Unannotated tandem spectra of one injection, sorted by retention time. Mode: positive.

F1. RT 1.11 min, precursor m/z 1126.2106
132.0793  8, 142.0647  5, 145.0830  4, 146.0585  17, 155.8981  4, 159.0917  4, 160.0939  5, 188.0697  73, 193.0829  5, 204.7949  4, 205.0969  100, 206.0978  23, 207.0992  6, 361.9429  4, 515.3091  6, 563.2070  4, 614.9575  4, 677.9545  4, 694.6526  4, 790.0150  5, 819.7812  4, 898.9434  5, 902.2070  4, 922.0103  40, 923.0178  6, 944.5062  4, 994.0328  4, 1024.6858  4

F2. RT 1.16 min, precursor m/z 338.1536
93.0437  25, 117.0558  39, 120.0813  24, 137.0457  26, 142.0599  30, 171.1300  22, 175.0719  22, 181.0676  26, 188.0746  100, 205.0975  86, 206.0970  28, 215.0605  28, 250.1361  25, 257.2419  23, 259.0084  24, 276.8759  28, 293.0919  25, 320.1142  23, 328.9282  25

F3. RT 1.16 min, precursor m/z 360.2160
105.0332  40, 106.0373  6, 118.0647  3, 143.0712  3, 146.0640  3, 157.0869  4, 163.0749  100, 164.0773  10, 167.0684  4, 188.0671  4, 197.0731  3, 203.0698  5, 229.1237  3, 282.0174  4, 313.2223  4

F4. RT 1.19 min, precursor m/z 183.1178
95.0470  34, 97.9699  38, 107.0839  32, 110.0253  34, 111.0559  35, 111.0868  38, 113.0573  32, 113.0975  34, 123.0443  43, 124.9898  34, 125.0602  54, 125.9860  97, 126.1015  38, 138.0997  34, 139.9893  32, 141.9588  62, 147.0569  46, 155.0650  42, 159.9692  100, 163.0277  32, 164.0753  34, 165.0550  32, 165.0874  86, 166.0908  43, 167.1352  32, 175.0614  40, 177.9762  32, 181.0843  42

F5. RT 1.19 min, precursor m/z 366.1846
116.0556  16, 118.0634  31, 121.0822  16, 132.0814  26, 142.0599  16, 143.0763  19, 143.1068  16, 144.0815  18, 146.0594  60, 147.0629  17, 159.0841  18, 188.0709  88, 189.0700  27, 204.0698  16, 205.0979  100, 206.0999  16, 207.0657  16, 215.1188  22, 235.1089  19, 242.9965  16, 252.0642  20, 268.0808  23, 269.1594  17, 270.7306  16, 284.9832  19, 319.0301  22, 349.1460  26, 363.3548  17

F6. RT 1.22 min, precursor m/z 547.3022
118.0663  15, 132.0828  5, 143.0724  6, 144.0791  12, 146.0588  33, 147.0657  10, 159.0930  6, 160.0938  6, 170.0635  6, 188.0707  67, 189.0731  21, 205.0960  100, 206.1037  15, 227.0879  6, 232.1764  6, 238.1244  6, 337.1055  39, 337.1461  7, 338.1052  13, 365.1339  6, 431.1701  6, 432.0623  5, 469.0956  6, 492.0367  6, 500.2738  6, 515.2457  6, 527.4844  6, 545.2991  5

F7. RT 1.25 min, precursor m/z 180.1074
97.9707  53, 107.0716  30, 117.0558  27, 125.0610  33, 125.0987  32, 127.0047  32, 129.0228  29, 131.0018  27, 137.0247  34, 141.9568  23, 142.0598  30, 143.1063  100, 154.0639  36, 157.9701  29, 159.9673  63, 163.0327  34, 163.1267  27, 164.0396  27, 165.0904  29, 165.1082  32, 168.0540  26, 170.0678  32, 171.0839  55, 172.0414  27

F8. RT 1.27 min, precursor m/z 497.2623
156.0742  7, 183.1199  7, 212.0562  8, 234.1161  8, 237.1313  8, 297.1323  9, 326.1575  9, 337.1031  100, 337.8670  6, 338.1116  23, 365.1381  15, 373.2290  7, 416.0952  9, 418.6500  7, 495.2142  7

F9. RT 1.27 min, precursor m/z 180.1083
107.9560  37, 108.9934  58, 116.0170  38, 118.0430  42, 121.0231  40, 125.0943  38, 134.0619  56, 139.9633  87, 141.9556  50, 143.1056  100, 159.0690  40, 162.9947  52, 163.0785  44, 164.9805  46, 171.0829  87, 172.0900  50, 178.0942  37

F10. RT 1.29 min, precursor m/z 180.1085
82.9107  44, 97.9697  58, 99.0422  38, 112.9897  37, 113.9626  56, 123.0415  37, 127.0521  50, 129.0228  40, 138.0576  42, 141.0639  40, 141.9602  31, 143.1040  100, 144.1122  38, 150.0531  52, 159.9691  40, 160.0812  42, 165.0214  44, 171.0848  88, 172.0701  52, 180.1057  40

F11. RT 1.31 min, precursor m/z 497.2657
101.0727  7, 137.0247  6, 167.0659  6, 211.0615  5, 220.0014  6, 237.2508  6, 247.0672  6, 263.1234  6, 284.8893  5, 334.1229  6, 337.1045  100, 338.1088  23, 339.0830  6, 339.1092  11, 346.0346  6, 357.0740  5, 363.0101  6, 364.1246  6, 365.1356  8, 366.1381  5, 402.9992  5, 434.1609  4, 481.0556  6, 482.9282  5

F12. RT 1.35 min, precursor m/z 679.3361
249.1781  4, 337.1056  73, 338.1103  16, 338.1486  5, 365.1356  100, 366.1382  30, 506.0269  3, 603.6406  4

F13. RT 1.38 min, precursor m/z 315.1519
95.0470  6, 105.0334  34, 106.0353  6, 120.0780  5, 125.0588  7, 126.9850  5, 138.9890  7, 149.0600  100, 150.0641  23, 156.9922  5, 157.0770  8, 196.9671  5, 199.0690  5, 200.9944  6, 222.1565  6, 233.0710  5, 249.1280  5, 275.0397  5, 286.0551  5, 309.1121  6

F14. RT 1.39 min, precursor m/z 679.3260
197.1178  4, 232.1340  4, 243.0400  4, 333.0917  4, 337.1060  34, 338.1105  13, 357.0608  4, 365.1364  100, 366.1400  18, 367.1425  3, 410.1512  4, 437.2852  4, 439.9668  4, 451.1591  4, 519.1444  4, 532.0974  4, 650.1109  4, 651.5717  4

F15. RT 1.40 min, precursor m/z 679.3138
163.0785  4, 221.0820  4, 262.0698  5, 267.0531  4, 284.8825  4, 326.9048  3, 337.1040  51, 338.1078  13, 361.1978  4, 365.1358  100, 366.1401  43, 367.1476  5, 407.0363  4, 431.0503  4, 457.0989  4, 472.0843  4, 485.0407  4, 492.1248  4, 520.1582  3, 540.1669  3, 544.6537  4, 625.3641  3, 635.4777  4, 666.0844  3

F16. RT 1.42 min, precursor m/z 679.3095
141.1064  7, 242.0056  5, 245.0648  6, 261.1102  7, 285.0718  6, 295.0488  6, 296.1289  5, 306.9728  5, 337.1041  79, 338.1051  15, 339.1070  9, 365.1365  100, 366.1402  32, 367.1405  9, 368.1532  5, 398.8866  5, 406.0100  5, 451.9572  6, 515.0829  7, 537.0568  5, 566.6749  6, 586.1541  6, 621.1450  5

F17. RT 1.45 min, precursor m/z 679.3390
105.0324  6, 116.0749  6, 167.0890  7, 270.0474  7, 304.8900  6, 337.1036  61, 338.1098  27, 339.1055  5, 340.1096  6, 365.1356  100, 365.2485  6, 365.2903  6, 366.1388  47, 367.1402  9, 368.1496  11, 382.2634  5, 398.0852  6, 419.0612  6, 424.1641  5, 487.6541  7, 530.8963  6, 532.9735  6, 537.1355  6, 552.0751  6, 637.3688  6, 646.1172  5

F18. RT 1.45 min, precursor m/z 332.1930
105.0333  35, 106.0373  5, 110.1067  6, 141.0994  5, 144.9082  5, 149.0596  100, 150.0627  19, 151.0949  6, 153.0194  6, 155.0824  5, 172.0859  5, 187.1099  5, 193.0828  5, 244.0732  5, 287.0748  5, 303.0494  4, 313.2153  4

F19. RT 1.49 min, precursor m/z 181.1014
95.0838  24, 95.9796  30, 97.0637  29, 97.9687  100, 97.9904  30, 98.9690  25, 109.1014  33, 110.0733  27, 113.9635  25, 118.0236  25, 119.0844  27, 122.0972  24, 131.9753  25, 133.0350  28, 136.1139  24, 137.0643  25, 140.0646  25, 141.9567  28, 143.0997  25, 150.0606  28, 153.0711  28, 155.0675  25, 158.0677  25, 159.0691  31, 159.9669  46, 160.0334  29, 163.1485  27, 168.0387  41

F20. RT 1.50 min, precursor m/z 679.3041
84.8646  4, 125.0921  4, 149.0563  5, 169.1358  5, 206.0942  5, 212.9780  4, 227.0758  5, 323.0734  4, 323.2021  4, 337.1030  42, 338.1079  15, 339.1073  4, 341.2177  4, 356.1148  4, 365.1359  100, 366.1405  28, 367.1421  4, 371.1081  5, 380.2408  4, 416.0831  5, 420.4012  4, 460.0665  4, 462.5303  4, 491.1770  5, 575.5123  4, 576.1039  4, 588.5539  4, 618.0720  5

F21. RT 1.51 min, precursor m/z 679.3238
133.1428  4, 263.0428  4, 291.1584  4, 297.0775  3, 318.1642  3, 319.9292  5, 337.1035  61, 338.1086  11, 339.1157  4, 365.1355  100, 365.2159  4, 366.1354  20, 367.1383  3, 378.1269  5, 467.3231  5, 485.0758  4, 535.4916  4

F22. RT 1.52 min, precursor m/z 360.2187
91.0542  4, 105.0322  38, 106.0399  5, 118.0884  4, 132.1056  4, 140.0516  7, 149.0600  5, 150.9996  4, 155.0675  4, 163.0751  100, 164.0780  14, 164.1059  5, 166.0805  5, 175.1508  4, 203.1393  4, 213.0941  4, 215.0255  4, 218.0891  4, 230.1149  7, 250.0902  6, 260.0910  5, 313.2082  4

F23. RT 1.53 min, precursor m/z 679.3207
188.1201  4, 210.0806  4, 218.0887  5, 227.0997  4, 243.1049  4, 264.0756  5, 265.0424  3, 265.1363  4, 289.1636  4, 291.0464  3, 337.1043  47, 338.1053  16, 365.1351  100, 365.2379  4, 366.1348  26, 367.1407  4, 416.1114  4, 453.9842  6, 455.0650  4, 523.0323  3, 552.1028  3, 648.7424  5

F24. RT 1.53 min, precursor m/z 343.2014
105.0329  54, 110.0712  5, 120.9968  5, 135.9817  5, 142.0812  5, 150.0653  5, 163.0755  100, 164.0780  7, 165.0817  5, 181.0787  10, 183.0967  17, 184.0966  6, 189.0430  5, 195.1186  5, 205.0451  5, 207.0342  5, 234.0827  5, 249.0179  5, 258.0844  5, 259.0147  5, 291.2873  5, 299.0546  5, 326.0247  5, 341.1317  5

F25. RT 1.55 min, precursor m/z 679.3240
163.0710  5, 215.0256  5, 273.0747  4, 279.9745  4, 285.0640  5, 307.0915  4, 337.1059  79, 338.1047  19, 360.9676  6, 365.1342  100, 365.2790  4, 366.1379  32, 367.1414  4, 373.7903  4, 393.0240  4, 395.1395  4, 430.0233  5, 436.0679  5, 501.1147  4, 599.5735  4

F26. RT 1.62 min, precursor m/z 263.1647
118.9391  8, 119.0497  8, 127.0724  9, 127.1105  9, 132.1018  15, 133.1038  8, 135.1161  8, 141.0499  9, 154.9042  7, 163.1167  7, 181.1293  8, 198.1156  8, 199.1159  9, 215.0596  6, 216.0622  6, 217.1445  8, 219.0883  8, 227.0580  7, 229.1690  9, 231.0539  7, 235.1121  8, 243.0648  8, 244.1090  9, 246.1369  8, 253.1071  8, 261.1304  100, 261.1728  10

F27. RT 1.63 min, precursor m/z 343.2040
105.0337  28, 106.0383  6, 163.0756  100, 164.0788  10, 242.1606  3, 270.1096  3, 324.1859  4, 325.0170  4, 341.1371  3

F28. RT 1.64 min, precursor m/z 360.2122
105.0332  35, 106.0348  13, 126.0278  3, 126.9445  3, 132.9753  4, 140.0526  3, 141.0923  3, 155.0673  4, 163.0201  4, 163.0751  100, 163.1216  4, 164.0749  9, 172.0362  4, 181.0488  3, 183.0904  3, 185.0892  3, 197.0060  3, 200.1298  3, 221.0761  3, 231.0960  3, 236.1099  4, 247.1328  4, 253.0183  3, 256.0157  3, 270.0636  3, 313.2187  4, 335.1048  4, 345.1660  4

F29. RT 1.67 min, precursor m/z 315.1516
105.0323  11, 106.0372  3, 149.0599  100, 150.0624  14, 201.1267  3

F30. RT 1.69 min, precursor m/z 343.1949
97.9451  3, 105.0331  49, 106.0398  3, 107.0389  4, 134.1057  3, 163.0751  100, 163.1038  3, 164.0789  11, 178.0677  3, 181.0809  3, 183.0995  6, 205.1229  3, 215.0458  3, 227.0817  4, 267.1830  3, 273.0285  4, 299.0580  6, 315.0122  3, 325.6693  5

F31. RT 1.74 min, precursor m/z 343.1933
96.9403  4, 105.0335  39, 110.0671  4, 121.0647  4, 150.9800  5, 156.0777  5, 161.0284  4, 163.0753  100, 164.0780  15, 165.0751  4, 165.9729  4, 167.0761  4, 175.0272  5, 181.0730  4, 183.0985  4, 209.1652  5, 211.0038  4, 221.1234  4, 227.0339  4, 256.0380  4, 257.0443  4, 261.8703  4, 267.0466  4, 267.9083  4, 299.0822  4, 311.0585  5, 331.1314  4, 341.1785  6

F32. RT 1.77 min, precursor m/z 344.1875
97.0246  3, 105.0333  39, 106.0374  4, 110.0713  3, 112.9856  4, 130.0638  4, 132.0988  4, 134.9891  4, 137.0621  4, 163.0748  100, 164.0802  17, 165.0832  4, 181.0880  4, 187.0910  4, 199.0710  4, 247.0517  4, 249.1342  4, 256.0795  4, 263.0687  4, 297.1189  4, 299.1443  4, 307.1891  4, 325.0779  4, 328.1392  4, 331.0919  4, 333.4039  4, 342.0854  4, 342.1812  7

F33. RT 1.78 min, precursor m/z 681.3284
110.0776  6, 201.0113  5, 231.1567  5, 255.1418  5, 322.9557  4, 328.0060  7, 337.1062  51, 338.1068  23, 339.1008  5, 339.1534  4, 340.1134  5, 358.1816  6, 364.1514  5, 364.7131  5, 365.1362  100, 366.1397  32, 367.1360  6, 411.0497  5, 425.1722  4, 455.6976  7, 462.9156  5, 477.6824  5, 559.9513  6, 581.0108  5, 621.9635  5, 675.8699  6, 677.7423  5, 679.2804  6

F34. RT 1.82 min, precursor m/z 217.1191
99.0422  5, 103.0519  8, 105.0343  9, 105.0731  4, 115.0536  11, 116.9999  5, 120.9968  4, 121.0865  5, 124.0248  4, 128.0498  17, 130.0630  7, 137.0945  5, 143.0743  7, 143.9523  5, 144.0802  100, 145.0859  16, 146.0447  5, 149.0927  5, 156.1040  5, 159.1017  5, 175.0903  5, 178.9975  5, 183.1043  8, 188.0671  5, 195.0963  5, 196.0584  6, 199.0956  6, 215.0995  6

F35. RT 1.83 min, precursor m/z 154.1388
91.0523  66, 95.0838  66, 112.0007  100, 113.0615  79, 121.0690  72, 123.0778  66, 136.0466  69, 139.0147  69, 142.0432  90, 146.0423  93, 151.9772  59

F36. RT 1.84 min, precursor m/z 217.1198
99.0442  4, 102.0444  5, 105.0333  7, 110.0733  4, 115.0549  9, 117.0629  5, 125.0632  5, 129.9890  4, 133.0671  4, 142.0657  4, 143.0723  12, 143.9858  4, 144.0806  100, 145.0825  27, 155.0605  8, 157.9153  4, 163.0811  4, 165.0568  5, 167.0607  5, 170.0705  4, 173.1067  6, 177.9272  4, 183.1020  12, 183.1416  5, 184.1033  6, 188.0677  7, 198.1071  4, 201.1176  5

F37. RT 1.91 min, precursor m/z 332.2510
104.0505  7, 105.0331  18, 108.0158  6, 122.0312  6, 127.0319  7, 149.0594  100, 150.0649  20, 151.0606  6, 157.0917  6, 163.0480  7, 175.1244  6, 186.0723  6, 195.1491  7, 199.1797  11, 200.1928  8, 204.0782  6, 208.9926  7, 219.1286  7, 227.1753  10, 255.1631  6, 257.0887  7, 261.0729  6, 262.1534  6, 270.1811  7, 314.0883  9, 314.2151  8, 316.1204  7, 320.6727  6

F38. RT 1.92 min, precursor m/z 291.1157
91.0505  9, 99.0066  4, 111.0462  4, 115.0535  5, 119.0523  5, 123.0439  57, 133.0923  5, 135.0814  5, 139.0387  100, 140.0434  8, 147.0451  23, 147.1087  5, 151.0387  7, 161.0581  8, 163.0396  11, 165.0547  26, 166.0589  10, 182.0508  5, 200.0736  4, 207.0638  13, 208.0656  9, 233.0770  5, 247.0847  5, 249.0729  8, 255.1439  4, 271.0513  4, 280.1641  5, 289.1536  7

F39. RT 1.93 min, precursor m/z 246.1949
95.0857  22, 110.9595  20, 111.0475  24, 113.0954  24, 123.0459  25, 128.0693  20, 129.0454  21, 130.1638  25, 135.0837  23, 143.1068  25, 144.0979  22, 151.0810  19, 175.1219  24, 187.0981  100, 188.0989  41, 190.1079  26, 191.1183  20, 202.0668  25, 202.1092  21, 209.0934  20, 209.1509  22, 215.0226  17, 226.1361  21, 228.1300  22, 230.0244  20, 232.0673  20, 239.0549  23

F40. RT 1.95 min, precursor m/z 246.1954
100.0757  6, 114.8848  6, 127.0812  6, 139.0414  6, 144.1033  10, 144.9951  5, 149.1023  6, 174.0238  5, 180.0150  5, 180.1911  6, 181.0435  5, 183.1011  5, 183.8848  5, 185.8555  6, 187.0956  100, 188.0979  12, 189.0976  5, 189.1304  6, 195.0852  6, 204.0925  6, 211.1365  11, 217.0447  6, 224.9953  8, 226.1449  7, 229.1176  6, 229.1447  6, 229.2560  7, 231.1081  12

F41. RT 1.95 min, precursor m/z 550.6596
115.0873  58, 194.0951  32, 213.0939  36, 227.1125  49, 240.1319  35, 261.0922  33, 261.1147  36, 264.0820  38, 284.1380  32, 322.6624  36, 328.1245  41, 332.1551  35, 337.1096  74, 340.9862  33, 365.1355  38, 373.1252  38, 404.2024  74, 422.2037  53, 450.7137  38, 455.9263  33, 457.2220  54, 457.8982  35, 485.2258  47, 487.2455  54, 494.2293  55, 544.5972  100, 544.9300  65, 547.2829  42

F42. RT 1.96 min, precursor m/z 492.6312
113.0679  20, 139.0395  24, 140.0433  26, 143.1258  17, 148.0482  19, 202.0808  26, 249.0712  17, 268.1414  27, 269.1038  17, 291.0855  100, 292.0889  18, 303.1461  19, 317.1657  28, 337.1047  25, 358.2000  24, 366.1706  18, 408.2040  20, 408.6982  25, 413.7017  18, 422.2015  41, 422.7020  46, 433.2584  23, 450.7157  30, 451.2119  19, 486.5788  46, 486.9081  41, 489.2776  41, 490.2776  20

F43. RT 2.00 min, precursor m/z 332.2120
97.0657  9, 105.0329  20, 128.8671  9, 132.1147  11, 139.0382  20, 149.0594  100, 150.0634  11, 151.0396  9, 151.0949  9, 165.0011  11, 167.0556  9, 169.0514  10, 180.1191  10, 186.1070  9, 187.0827  12, 196.1058  9, 215.1334  9, 277.0546  10, 288.1368  9, 293.1737  9, 303.0840  10, 310.0628  11, 315.1189  22, 316.1310  17, 323.1771  11, 326.1756  9, 329.0364  11, 330.1981  9

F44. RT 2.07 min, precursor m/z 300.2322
107.0799  8, 111.0727  8, 113.0553  7, 122.0346  19, 133.0852  62, 134.0881  12, 137.0589  89, 150.1238  12, 151.0289  7, 151.0987  7, 152.0643  8, 177.1113  17, 178.1156  7, 188.0003  7, 195.1210  11, 198.0712  7, 226.2229  7, 229.0124  7, 231.0659  8, 239.1454  11, 243.1763  8, 257.2444  18, 264.1339  7, 273.1123  9, 274.1106  7, 276.2510  7, 283.1763  100, 284.1791  22

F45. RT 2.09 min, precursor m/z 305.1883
94.0394  12, 105.0365  5, 122.0369  19, 127.0566  5, 137.0592  100, 138.0632  14, 139.0663  11, 140.0599  5, 141.0734  5, 149.0562  6, 151.0499  5, 152.0814  8, 157.0644  5, 170.0679  5, 191.1070  5, 204.1011  5, 209.0740  5, 213.0476  5, 214.0973  9, 220.0840  5, 250.0198  5, 254.1043  5, 267.1701  5, 274.1160  8, 275.1043  5, 283.0266  5, 286.1222  5, 302.1086  5

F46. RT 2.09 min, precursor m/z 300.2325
94.0417  10, 105.0324  6, 107.0613  5, 122.0362  30, 122.8541  5, 133.0862  67, 134.0888  8, 137.0599  91, 141.0711  9, 142.1049  5, 151.0998  5, 159.0967  8, 164.0728  6, 167.0703  5, 168.0902  6, 177.1130  25, 178.1098  10, 195.1259  7, 200.0877  6, 213.0902  8, 221.1338  13, 239.1502  18, 257.2432  6, 273.1106  12, 283.1745  100, 284.1800  12, 285.1160  6, 285.2720  10

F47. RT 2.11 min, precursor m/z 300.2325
94.0424  11, 105.0691  4, 122.0363  17, 123.1165  5, 129.1087  5, 133.0858  49, 134.0891  10, 137.0587  98, 141.0711  4, 151.0747  5, 152.0615  5, 153.0692  7, 167.0813  4, 171.1014  7, 177.1116  39, 179.0721  4, 181.0649  6, 195.1210  16, 197.0583  7, 221.1406  8, 239.1448  16, 257.2432  7, 263.1266  5, 265.0958  6, 265.1786  4, 273.1106  9, 283.1739  100, 284.1763  18

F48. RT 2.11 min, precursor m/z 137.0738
93.0495  17, 97.0657  20, 103.0390  26, 111.9839  21, 112.0443  57, 121.0385  38, 122.0372  100, 123.0394  15, 135.0791  20

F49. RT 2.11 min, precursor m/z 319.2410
161.0663  4, 171.0988  100, 172.1004  12

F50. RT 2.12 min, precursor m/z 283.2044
89.0619  12, 133.0854  100, 143.1164  10, 146.0376  11, 146.9979  10, 149.0903  15, 152.1084  12, 168.0928  11, 171.0985  18, 173.1562  10, 176.0889  11, 179.1067  12, 195.1243  21, 209.1178  10, 223.0731  10, 225.0899  19, 226.0943  10, 233.0710  10, 239.1494  19, 241.1221  10, 253.0861  27, 254.0900  24, 258.1708  10, 263.1076  10, 265.1389  11, 268.1525  11, 273.1339  11, 281.1379  18

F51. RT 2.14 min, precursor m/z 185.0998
95.0133  3, 96.0186  3, 97.0265  4, 97.9683  5, 107.0099  3, 109.0292  3, 110.0360  8, 111.0435  6, 113.9643  5, 115.0575  4, 119.0865  6, 123.0098  4, 125.0597  34, 127.0410  10, 138.0296  6, 139.0399  5, 141.0943  9, 141.9551  5, 146.0568  4, 153.0541  100, 154.0616  55, 155.0690  7, 157.0869  4, 159.9674  3, 162.0089  3, 165.0909  12, 167.1070  7, 170.0589  7

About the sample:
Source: Homo sapiens
Acquired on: maXis
Study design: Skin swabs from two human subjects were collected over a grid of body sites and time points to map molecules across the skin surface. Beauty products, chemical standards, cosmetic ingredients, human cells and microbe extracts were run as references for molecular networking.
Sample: material: skin swab
Title: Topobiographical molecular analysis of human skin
